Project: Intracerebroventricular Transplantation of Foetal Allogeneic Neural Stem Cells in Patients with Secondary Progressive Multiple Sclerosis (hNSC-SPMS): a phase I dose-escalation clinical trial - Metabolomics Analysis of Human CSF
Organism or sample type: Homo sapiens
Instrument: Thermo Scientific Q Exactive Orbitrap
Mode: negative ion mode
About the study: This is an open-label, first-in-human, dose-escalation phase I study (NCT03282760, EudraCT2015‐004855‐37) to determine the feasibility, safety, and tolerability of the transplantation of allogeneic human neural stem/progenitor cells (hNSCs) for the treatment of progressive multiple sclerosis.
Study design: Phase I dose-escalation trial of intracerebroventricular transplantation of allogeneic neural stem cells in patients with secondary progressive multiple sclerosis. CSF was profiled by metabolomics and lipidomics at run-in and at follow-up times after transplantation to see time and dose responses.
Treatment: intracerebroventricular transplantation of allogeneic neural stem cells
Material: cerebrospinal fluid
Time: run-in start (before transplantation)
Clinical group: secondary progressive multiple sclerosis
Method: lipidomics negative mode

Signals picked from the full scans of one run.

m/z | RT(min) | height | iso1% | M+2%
158.1257 | 1.61 | 9.1e3 | - | -
142.0498 | 1.61 | 7.1e3 | - | -
205.1088 | 1.62 | 2.0e4 | - | -
288.1818 | 1.62 | 1.3e4 | - | -
218.0934 | 1.62 | 1.3e4 | - | -
238.8917 | 1.62 | 1.3e4 | - | -
320.1979 | 1.62 | 1.1e4 | - | -
441.0172 | 1.62 | 1.0e4 | - | -
278.1880 | 1.62 | 1.2e4 | - | -
344.9989 | 1.62 | 1.1e4 | - | -
376.0249 | 1.62 | 1.1e4 | - | -
372.1765 | 1.62 | 1.0e4 | - | -
215.1401 | 1.62 | 1.0e4 | - | -
427.0501 | 1.62 | 9.7e3 | - | -
229.1558 | 1.62 | 9.1e3 | - | -
259.1206 | 1.63 | 1.2e4 | - | -
235.1091 | 1.63 | 1.0e4 | - | -
188.0096 | 1.63 | 9.6e3 | - | -
135.0440 | 1.63 | 8.9e3 | - | -
307.1917 | 1.64 | 8.6e4 | - | -
126.0548 | 1.64 | 1.1e4 | - | -
334.9773 | 1.64 | 1.1e4 | - | -
449.1737 | 1.64 | 1.1e4 | - | -
476.2272 | 1.64 | 1.4e4 | - | -
276.1715 | 1.64 | 9.8e3 | - | -
171.0766 | 1.64 | 8.5e3 | - | -
210.0294 | 1.64 | 8.0e3 | - | -
226.1196 | 1.65 | 1.4e4 | - | -
175.1332 | 1.65 | 7.9e3 | - | -
335.9751 | 1.66 | 2.0e4 | - | -
299.6212 | 1.66 | 1.5e4 | - | -
201.3224 | 1.66 | 1.5e4 | - | -
345.0685 | 1.66 | 1.5e4 | - | -
168.1134 | 1.66 | 1.4e4 | - | -
218.1294 | 1.66 | 1.2e4 | - | -
222.6838 | 1.67 | 4.9e4 | - | -
238.6775 | 1.67 | 3.5e4 | - | -
374.9922 | 1.67 | 2.1e4 | - | -
193.1087 | 1.67 | 1.6e4 | - | -
196.0973 | 1.67 | 1.6e4 | - | -
274.1566 | 1.67 | 1.5e4 | - | -
214.0981 | 1.67 | 1.4e4 | - | -
595.1213 | 1.67 | 1.2e4 | - | -
160.0970 | 1.67 | 1.1e4 | - | -
289.1667 | 1.67 | 1.1e4 | - | -
176.9595 | 1.67 | 1.0e4 | - | -
317.0545 | 1.68 | 5.1e4 | 28 | -
309.1747 | 1.68 | 4.9e4 | - | -
302.0816 | 1.68 | 2.5e4 | - | -
203.0931 | 1.68 | 1.7e4 | - | -
271.9409 | 1.68 | 1.5e4 | - | -
329.0214 | 1.68 | 1.4e4 | - | -
287.1518 | 1.68 | 1.2e4 | - | -
184.0095 | 1.68 | 1.2e4 | - | -
243.1351 | 1.68 | 1.1e4 | - | -
225.1494 | 1.68 | 1.1e4 | - | -
134.0599 | 1.68 | 9.7e3 | - | -
135.0471 | 1.69 | 8.1e4 | 14 | -
317.0717 | 1.69 | 7.8e4 | - | -
301.0407 | 1.69 | 6.8e4 | - | -
159.9447 | 1.69 | 6.6e4 | - | -
173.0243 | 1.69 | 5.3e4 | - | -
179.9038 | 1.69 | 4.8e4 | - | -
349.0555 | 1.69 | 3.6e4 | - | -
238.9899 | 1.69 | 2.1e4 | - | -
351.0520 | 1.69 | 1.9e4 | - | -
431.0171 | 1.69 | 1.9e4 | - | -
335.0607 | 1.69 | 1.5e4 | - | -
140.0818 | 1.69 | 1.4e4 | - | -
249.1241 | 1.69 | 1.3e4 | - | -
195.0770 | 1.69 | 1.3e4 | - | -
277.1562 | 1.69 | 1.1e4 | - | -
178.5020 | 1.69 | 1.0e4 | - | -
270.1544 | 1.69 | 9.8e3 | - | -
185.1287 | 1.69 | 9.6e3 | - | -
251.1514 | 1.69 | 8.2e3 | - | -
183.1132 | 1.69 | 7.5e4 | - | -
313.6575 | 1.69 | 4.2e4 | - | -
367.2129 | 1.69 | 4.0e4 | - | -
297.5823 | 1.69 | 3.9e4 | - | -
430.0174 | 1.69 | 3.1e4 | - | -
312.4983 | 1.69 | 2.6e4 | - | -
213.1241 | 1.69 | 2.3e4 | - | -
237.1242 | 1.69 | 2.2e4 | - | -
238.1197 | 1.69 | 1.7e4 | - | -
241.0026 | 1.69 | 1.6e4 | - | -
168.0769 | 1.69 | 1.5e4 | - | -
158.8576 | 1.69 | 1.5e4 | - | -
264.9834 | 1.69 | 1.4e4 | - | -
367.0291 | 1.69 | 1.1e4 | - | -
257.1755 | 1.69 | 9.9e3 | - | -
229.1439 | 1.69 | 9.5e3 | - | -
279.1637 | 1.70 | 6.3e4 | - | -
246.1249 | 1.70 | 2.7e4 | - | -
281.0158 | 1.70 | 1.4e4 | - | -
168.0017 | 1.70 | 1.3e4 | - | -
208.0972 | 1.70 | 1.2e4 | - | -
296.1617 | 1.70 | 9.1e3 | - | -
204.1233 | 1.71 | 9.8e3 | - | -
233.1545 | 1.71 | 1.1e5 | 21 | -
303.0228 | 1.71 | 1.6e4 | - | -
189.0066 | 1.71 | 1.2e4 | - | -
222.9355 | 1.71 | 9.6e3 | - | -
284.0305 | 1.72 | 1.8e4 | - | -
285.0267 | 1.72 | 1.4e4 | - | -
378.9838 | 1.73 | 1.4e4 | - | -
247.1449 | 1.73 | 1.2e4 | - | -
287.9943 | 1.73 | 1.1e4 | - | -
156.9799 | 1.73 | 1.1e4 | - | -
746.1385 | 1.73 | 1.0e4 | - | -
526.2526 | 1.73 | 2.3e4 | - | -
134.0599 | 1.73 | 1.1e4 | - | -
221.0486 | 1.73 | 9.3e3 | - | -
353.2001 | 1.74 | 3.6e4 | 30 | -
311.0630 | 1.74 | 2.3e4 | - | -
296.5117 | 1.74 | 1.5e4 | - | -
247.1701 | 1.74 | 1.4e4 | - | -
231.1247 | 1.74 | 1.4e4 | - | -
341.2081 | 1.74 | 1.3e4 | - | -
218.1295 | 1.74 | 1.2e4 | - | -
379.0038 | 1.74 | 1.0e4 | - | -
459.2029 | 1.75 | 4.9e4 | 30 | -
397.2265 | 1.75 | 1.7e4 | - | -
313.1650 | 1.75 | 1.6e4 | - | -
168.1133 | 1.75 | 1.1e4 | - | -
195.0770 | 1.75 | 1.0e4 | - | -
441.0177 | 1.75 | 9.7e3 | - | -
525.2495 | 1.75 | 7.6e4 | - | -
237.0437 | 1.75 | 2.2e4 | - | -
281.1510 | 1.75 | 1.8e4 | - | -
297.1820 | 1.75 | 1.2e4 | - | -
583.2565 | 1.76 | 2.8e4 | - | -
449.1737 | 1.76 | 1.9e4 | - | -
182.1178 | 1.76 | 1.4e4 | - | -
171.0665 | 1.76 | 1.2e4 | - | -
214.1082 | 1.76 | 9.5e3 | - | -
425.0403 | 1.76 | 8.3e3 | - | -
329.0736 | 1.77 | 1.5e4 | - | -
202.1078 | 1.77 | 1.4e4 | - | -
202.1443 | 1.77 | 1.1e4 | - | -
248.0797 | 1.77 | 1.0e4 | - | -
277.1667 | 1.77 | 9.8e3 | - | -
143.0814 | 1.77 | 9.6e3 | - | -
395.2441 | 1.77 | 6.3e4 | - | -
315.0217 | 1.77 | 1.4e4 | - | -
429.3006 | 1.77 | 1.2e4 | - | -
127.0500 | 1.77 | 1.1e4 | - | -
282.1826 | 1.77 | 1.1e4 | - | -
224.1480 | 1.77 | 8.6e3 | - | -
169.0161 | 1.78 | 2.2e4 | - | -
240.1605 | 1.78 | 1.6e4 | - | -
401.3021 | 1.78 | 1.3e4 | - | -
259.1208 | 1.78 | 1.3e4 | - | -
197.1540 | 1.78 | 1.3e4 | - | -
235.1089 | 1.78 | 1.0e4 | - | -
170.0926 | 1.78 | 9.1e3 | - | -
463.0759 | 1.79 | 1.8e4 | - | -
210.0296 | 1.79 | 1.6e4 | - | -
225.1493 | 1.79 | 1.4e4 | - | -
595.1009 | 1.79 | 1.4e4 | - | -
321.0627 | 1.79 | 1.3e4 | - | -
466.1118 | 1.79 | 1.2e4 | - | -
239.1645 | 1.79 | 1.2e4 | - | -
251.1516 | 1.79 | 1.1e4 | - | -
212.1402 | 1.79 | 1.0e4 | - | -
194.9051 | 1.79 | 8.9e3 | - | -
239.4444 | 1.80 | 7.0e4 | - | -
238.6726 | 1.80 | 6.4e4 | - | -
209.0667 | 1.80 | 6.1e4 | - | -
416.0194 | 1.80 | 4.5e4 | 27 | -
177.0772 | 1.80 | 4.1e4 | - | -
298.5396 | 1.80 | 2.7e4 | - | -
267.1717 | 1.80 | 2.2e4 | - | -
231.1347 | 1.80 | 2.0e4 | - | -
396.2475 | 1.80 | 1.6e4 | - | -
126.0548 | 1.80 | 1.2e4 | - | -
178.0866 | 1.80 | 1.2e4 | - | -
184.0094 | 1.80 | 1.1e4 | - | -
200.7269 | 1.80 | 1.1e4 | - | -
160.0969 | 1.80 | 1.1e4 | - | -
185.1287 | 1.80 | 1.1e4 | - | -
168.0187 | 1.80 | 3.7e4 | - | -
286.0646 | 1.80 | 3.6e4 | - | -
287.0621 | 1.80 | 2.8e4 | - | -
523.0814 | 1.80 | 1.4e4 | - | -
191.1183 | 1.80 | 1.3e4 | - | -
313.1768 | 1.80 | 1.2e4 | - | -
211.0272 | 1.80 | 1.2e4 | - | -
169.0609 | 1.80 | 1.1e4 | - | -
159.9778 | 1.80 | 9.4e3 | - | -
211.0458 | 1.80 | 8.8e3 | - | -
415.0219 | 1.81 | 1.3e4 | - | -
303.0212 | 1.81 | 1.3e4 | - | -
281.1068 | 1.81 | 1.1e4 | - | -
323.1895 | 1.82 | 2.5e4 | - | -
209.0928 | 1.82 | 2.2e4 | - | -
304.9647 | 1.82 | 2.2e4 | - | -
289.1668 | 1.82 | 1.0e4 | - | -
377.0039 | 1.83 | 9.5e4 | - | -
284.1700 | 1.83 | 1.9e4 | - | -
273.1359 | 1.83 | 1.4e4 | - | -
451.0406 | 1.83 | 1.3e4 | - | -
277.1562 | 1.83 | 1.2e4 | - | -
293.1798 | 1.84 | 8.7e4 | - | -
234.0954 | 1.84 | 2.5e4 | - | -
283.1556 | 1.84 | 2.2e4 | - | -
327.1925 | 1.84 | 1.7e4 | - | -
361.0126 | 1.84 | 1.3e4 | - | -
427.0500 | 1.84 | 1.2e4 | - | -
202.1443 | 1.84 | 9.9e3 | - | -
139.0752 | 1.84 | 8.8e3 | - | -
271.2281 | 1.84 | 3.5e4 | - | -
185.0812 | 1.84 | 1.1e4 | - | -
268.1666 | 1.84 | 1.0e4 | - | -
333.1384 | 1.85 | 3.6e4 | - | -
214.1890 | 1.85 | 1.1e4 | - | -
264.1717 | 1.85 | 1.1e4 | - | -
137.0709 | 1.86 | 9.8e4 | - | -
140.0706 | 1.86 | 8.9e4 | - | -
167.0898 | 1.86 | 2.3e4 | - | -
327.1807 | 1.86 | 1.7e4 | - | -
237.9926 | 1.86 | 1.4e4 | - | -
201.3222 | 1.86 | 1.3e4 | - | -
219.1248 | 1.86 | 1.1e4 | - | -
245.1293 | 1.86 | 1.1e4 | - | -
179.1181 | 1.86 | 1.1e4 | - | -
320.1976 | 1.86 | 9.8e3 | - | -
226.9868 | 1.86 | 9.5e3 | - | -
222.6787 | 1.87 | 4.3e4 | - | -
296.5105 | 1.87 | 2.2e4 | - | -
250.1448 | 1.87 | 1.9e4 | - | -
595.1214 | 1.87 | 1.4e4 | - | -
134.0599 | 1.87 | 1.3e4 | - | -
252.1352 | 1.87 | 1.2e4 | - | -
200.7267 | 1.87 | 1.0e4 | - | -
429.3006 | 1.87 | 2.7e4 | - | -
377.9854 | 1.87 | 2.4e4 | - | -
305.2160 | 1.87 | 1.9e4 | - | -
223.1197 | 1.87 | 1.8e4 | - | -
317.9766 | 1.87 | 1.5e4 | - | -
267.1441 | 1.87 | 1.4e4 | - | -
257.2397 | 1.87 | 1.4e4 | - | -
567.2967 | 1.87 | 1.2e4 | - | -
284.9912 | 1.87 | 1.1e4 | - | -
139.0501 | 1.87 | 8.2e3 | - | -
231.1135 | 1.87 | 7.8e3 | - | -
146.9649 | 1.88 | 6.3e4 | - | -
445.1998 | 1.88 | 2.3e4 | - | -
227.0285 | 1.88 | 1.5e4 | - | -
261.1458 | 1.88 | 9.7e3 | - | -
389.1794 | 1.89 | 2.6e4 | - | -
157.0608 | 1.89 | 1.6e4 | - | -
238.1446 | 1.89 | 1.2e4 | - | -
283.1341 | 1.90 | 8.0e4 | 19 | -
240.0635 | 1.90 | 6.5e4 | - | -
312.4975 | 1.90 | 2.6e4 | - | -
499.0720 | 1.90 | 1.7e4 | - | -
351.0518 | 1.90 | 2.1e4 | - | -
375.0960 | 1.90 | 1.9e4 | - | -
333.2283 | 1.90 | 1.8e4 | - | -
283.9946 | 1.90 | 1.3e4 | - | -
217.0979 | 1.90 | 9.0e3 | - | -
157.7896 | 1.90 | 8.1e3 | - | -
373.0995 | 1.91 | 1.1e5 | - | -
277.1842 | 1.91 | 7.6e4 | 22 | -
349.0555 | 1.91 | 4.7e4 | - | -
174.9538 | 1.91 | 1.4e4 | - | -
281.2490 | 1.91 | 1.4e4 | - | -
189.9788 | 1.91 | 1.2e4 | - | -
142.0498 | 1.91 | 9.1e3 | - | -
595.1012 | 1.92 | 1.4e4 | - | -
271.9408 | 1.92 | 1.4e4 | - | -
526.0909 | 1.92 | 1.1e4 | - | -
136.0504 | 1.92 | 1.0e4 | - | -
208.0972 | 1.92 | 9.6e3 | - | -
176.9801 | 1.92 | 9.4e3 | - | -
223.1084 | 1.92 | 2.0e4 | - | -
393.9628 | 1.92 | 1.3e4 | - | -
264.9831 | 1.92 | 1.2e4 | - | -
303.0207 | 1.92 | 1.2e4 | - | -
189.0066 | 1.92 | 1.2e4 | - | -
400.9987 | 1.92 | 1.0e4 | - | -
145.0759 | 1.93 | 1.4e4 | - | -
272.1504 | 1.93 | 1.2e4 | - | -
337.2057 | 1.94 | 2.2e4 | - | -
225.1855 | 1.94 | 2.2e4 | - | -
244.1554 | 1.94 | 1.4e4 | - | -
313.1760 | 1.94 | 1.4e4 | - | -
524.1123 | 1.94 | 1.3e4 | - | -
231.1247 | 1.94 | 1.2e4 | - | -
222.6827 | 1.95 | 3.1e4 | - | -
312.5037 | 1.95 | 2.8e4 | - | -
360.0168 | 1.95 | 1.7e4 | - | -
289.1668 | 1.95 | 1.1e4 | - | -
240.1606 | 1.95 | 9.8e3 | - | -
364.2860 | 1.95 | 9.7e3 | - | -
297.1820 | 1.95 | 9.6e3 | - | -
391.0194 | 1.95 | 3.5e4 | - | -
277.1560 | 1.95 | 1.4e4 | - | -
159.0554 | 1.95 | 1.1e4 | - | -
142.0862 | 1.95 | 1.1e4 | - | -
243.1350 | 1.95 | 1.0e4 | - | -
204.1234 | 1.95 | 9.5e3 | - | -
135.0471 | 1.96 | 6.3e4 | - | -
463.0587 | 1.96 | 1.0e4 | - | -
307.1915 | 1.97 | 1.2e5 | 20 | -
466.1116 | 1.97 | 1.5e4 | - | -
234.1580 | 1.97 | 1.3e4 | - | -
269.2122 | 1.97 | 9.9e4 | - | -
257.1508 | 1.97 | 2.4e4 | - | -
278.1511 | 1.97 | 1.7e4 | - | -
210.0660 | 1.98 | 9.1e4 | - | -
387.0975 | 1.98 | 7.8e4 | 28 | -
152.9671 | 1.98 | 7.7e4 | - | -
309.1744 | 1.98 | 7.4e4 | 31 | -
247.0313 | 1.98 | 7.1e4 | - | -
225.0615 | 1.98 | 6.9e4 | - | -
210.0702 | 1.98 | 5.9e4 | - | -
211.0635 | 1.98 | 5.9e4 | - | -
207.0873 | 1.98 | 5.0e4 | - | -
281.9797 | 1.98 | 4.8e4 | - | -
169.0337 | 1.98 | 4.7e4 | - | -
147.0292 | 1.98 | 4.6e4 | - | -
209.0302 | 1.98 | 4.2e4 | - | -
133.9847 | 1.98 | 3.6e4 | - | -
280.9819 | 1.98 | 3.6e4 | - | -
153.0021 | 1.98 | 3.4e4 | - | -
179.0192 | 1.98 | 3.3e4 | - | -
195.0144 | 1.98 | 1.9e4 | - | -
376.0415 | 1.99 | 1.1e5 | - | -
507.0306 | 1.99 | 4.8e4 | - | -
504.0357 | 1.99 | 3.2e4 | - | -
263.0088 | 1.99 | 2.5e4 | - | -
280.1667 | 1.99 | 2.2e4 | - | -
126.9037 | 1.99 | 1.9e4 | - | -
200.1286 | 1.99 | 1.6e4 | - | -
156.9800 | 1.99 | 1.5e4 | - | -
226.1081 | 1.99 | 1.3e4 | - | -
509.0095 | 2.00 | 1.2e5 | - | -
509.0638 | 2.00 | 1.1e5 | - | -
429.0462 | 2.00 | 1.1e5 | - | -
319.0333 | 2.00 | 1.1e5 | - | -
675.0956 | 2.00 | 1.1e5 | - | -
743.1391 | 2.00 | 1.0e5 | - | -
578.3466 | 2.00 | 9.8e4 | - | -
244.9974 | 2.00 | 9.5e4 | - | -
388.2739 | 2.00 | 9.3e4 | - | -
434.0670 | 2.00 | 9.2e4 | - | -
419.0503 | 2.00 | 8.9e4 | - | -
463.0954 | 2.00 | 6.3e4 | - | -
358.0141 | 2.00 | 6.2e4 | - | -
154.9463 | 2.00 | 6.2e4 | - | -
232.9243 | 2.00 | 6.2e4 | - | -
505.0182 | 2.00 | 6.1e4 | - | -
437.0252 | 2.00 | 6.0e4 | - | -
579.0698 | 2.00 | 5.9e4 | - | -
208.9755 | 2.00 | 5.5e4 | - | -
473.1090 | 2.00 | 4.8e4 | - | -
457.0643 | 2.00 | 4.7e4 | - | -
479.1082 | 2.00 | 4.7e4 | - | -
347.0113 | 2.00 | 4.6e4 | - | -
507.0134 | 2.00 | 4.2e4 | - | -
490.9986 | 2.00 | 3.7e4 | - | -
287.0446 | 2.00 | 3.7e4 | - | -
239.0232 | 2.00 | 3.7e4 | - | -
228.9658 | 2.00 | 3.7e4 | - | -
284.9745 | 2.00 | 3.7e4 | - | -
602.3464 | 2.00 | 3.6e4 | - | -
506.0153 | 2.00 | 3.3e4 | - | -
519.1037 | 2.00 | 3.2e4 | - | -
453.0919 | 2.00 | 3.1e4 | - | -
175.0868 | 2.00 | 2.7e4 | - | -
390.2658 | 2.00 | 2.6e4 | - | -
343.0524 | 2.00 | 2.4e4 | - | -
270.2155 | 2.00 | 1.8e4 | - | -
131.0602 | 2.00 | 1.7e4 | - | -
226.1194 | 2.00 | 1.7e4 | - | -
301.0408 | 2.02 | 9.9e4 | - | -
173.0242 | 2.02 | 8.8e4 | - | -
595.1010 | 2.02 | 6.7e4 | - | -
279.1636 | 2.02 | 6.4e4 | - | -
432.3051 | 2.02 | 5.3e4 | - | -
745.1373 | 2.02 | 5.2e4 | - | -
447.0815 | 2.02 | 3.7e4 | - | -
283.9947 | 2.02 | 3.0e4 | - | -
389.2908 | 2.02 | 2.4e4 | - | -
158.8579 | 2.02 | 2.4e4 | - | -
493.1243 | 2.02 | 2.4e4 | - | -
301.0314 | 2.02 | 2.3e4 | - | -
450.0608 | 2.02 | 1.9e4 | - | -
159.9450 | 2.03 | 1.1e5 | - | -
317.0719 | 2.03 | 1.1e5 | - | -
179.9042 | 2.03 | 7.6e4 | - | -
430.0169 | 2.03 | 6.1e4 | - | -
137.0263 | 2.03 | 3.9e4 | - | -
221.1543 | 2.03 | 3.6e4 | - | -
264.9833 | 2.03 | 3.4e4 | - | -
253.0752 | 2.03 | 2.2e4 | - | -
428.3376 | 2.03 | 2.0e4 | - | -
178.5023 | 2.03 | 1.8e4 | - | -
